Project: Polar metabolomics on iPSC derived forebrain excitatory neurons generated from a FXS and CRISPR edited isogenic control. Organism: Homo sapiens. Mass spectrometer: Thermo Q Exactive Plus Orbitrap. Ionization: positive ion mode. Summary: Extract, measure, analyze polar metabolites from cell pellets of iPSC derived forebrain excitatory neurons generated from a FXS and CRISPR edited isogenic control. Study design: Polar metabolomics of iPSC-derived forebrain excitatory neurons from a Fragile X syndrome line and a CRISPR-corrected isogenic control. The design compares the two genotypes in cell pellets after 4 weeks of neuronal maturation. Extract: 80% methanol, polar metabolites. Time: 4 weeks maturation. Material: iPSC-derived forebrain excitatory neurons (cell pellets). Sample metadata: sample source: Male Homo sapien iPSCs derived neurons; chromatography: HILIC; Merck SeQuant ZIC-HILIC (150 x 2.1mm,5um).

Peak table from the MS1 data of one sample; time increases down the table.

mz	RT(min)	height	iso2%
89.060	0.73	2.8e4	-
114.075	0.73	2.8e4	-
181.134	0.73	2.8e4	-
150.027	0.73	2.6e4	-
193.002	0.73	2.6e4	-
107.061	0.75	5.0e5	-
113.108	0.75	3.7e5	-
114.128	0.75	2.1e5	-
208.023	0.75	6.9e4	-
159.076	0.75	4.2e4	-
269.211	0.75	3.5e4	-
158.093	0.75	3.2e4	-
109.040	0.75	2.7e4	-
174.055	0.75	2.6e4	-
190.134	0.75	2.4e4	-
194.137	0.78	3.8e4	-
163.075	0.78	3.7e4	-
130.154	0.80	4.4e4	-
222.149	0.80	3.4e4	-
663.453	0.80	3.3e4	-
112.040	0.83	6.2e4	-
111.044	0.83	3.7e4	-
159.100	0.83	3.5e4	-
208.119	0.83	3.4e4	-
152.093	0.83	2.7e4	-
128.126	0.83	2.6e4	-
142.061	0.85	4.1e4	-
186.112	0.85	3.5e4	-
230.139	0.85	3.5e4	-
129.139	0.85	3.5e4	-
241.119	0.85	2.4e4	-
277.095	0.87	4.1e4	-
164.930	0.87	3.2e4	-
160.967	0.87	2.8e4	-
141.139	0.87	2.5e4	-
171.076	0.90	3.6e4	-
100.051	0.92	7.8e4	-
130.164	0.92	7.1e4	-
238.180	0.92	4.0e4	-
200.128	0.92	4.0e4	-
197.103	0.92	3.7e4	-
206.117	0.95	3.1e4	-
128.144	0.95	3.1e4	-
156.113	0.95	3.1e4	-
160.087	0.95	2.8e4	-
438.379	0.95	2.5e4	-
134.060	0.95	2.4e4	-
83.061	0.97	4.6e5	-
113.071	0.97	4.1e5	-
120.102	0.97	1.9e5	-
138.066	0.97	1.9e5	-
210.124	0.97	3.5e4	-
274.910	0.97	2.8e4	-
164.093	1.00	1.2e5	-
212.103	1.00	8.9e4	-
133.097	1.00	4.3e4	-
106.065	1.00	4.3e4	-
158.040	1.00	4.1e4	-
141.983	1.00	2.9e4	-
197.092	1.00	2.8e4	-
203.184	1.00	2.8e4	-
144.077	1.00	2.7e4	-
160.076	1.02	4.3e4	-
175.090	1.02	4.0e4	-
153.113	1.02	3.2e4	-
221.074	1.02	3.1e4	-
193.122	1.02	2.7e4	-
131.156	1.04	4.6e4	-
125.090	1.04	4.4e4	-
101.116	1.04	3.8e4	-
182.118	1.04	3.7e4	-
71.061	1.04	3.2e4	-
208.144	1.04	2.5e4	-
85.077	1.07	2.2e5	-
125.082	1.07	1.7e5	-
296.051	1.07	3.6e4	-
149.090	1.07	2.9e4	-
73.085	1.07	2.9e4	-
187.144	1.09	4.5e4	-
223.119	1.09	3.5e4	-
127.098	1.09	2.9e4	-
135.055	1.09	2.8e4	-
105.074	1.09	2.6e4	-
178.131	1.12	3.5e4	-
107.967	1.12	2.6e4	-
114.111	1.12	2.2e4	-
111.092	1.14	4.2e5	-
102.092	1.14	3.4e5	-
138.103	1.14	1.2e5	-
198.124	1.14	5.3e4	-
134.118	1.14	4.1e4	-
74.095	1.14	2.9e4	-
214.984	1.14	2.9e4	-
127.087	1.17	4.2e5	-
272.185	1.17	3.3e4	-
184.133	1.17	2.9e4	-
157.170	1.19	5.5e4	-
159.100	1.19	3.5e4	-
213.127	1.19	3.1e4	-
189.123	1.21	2.8e4	-
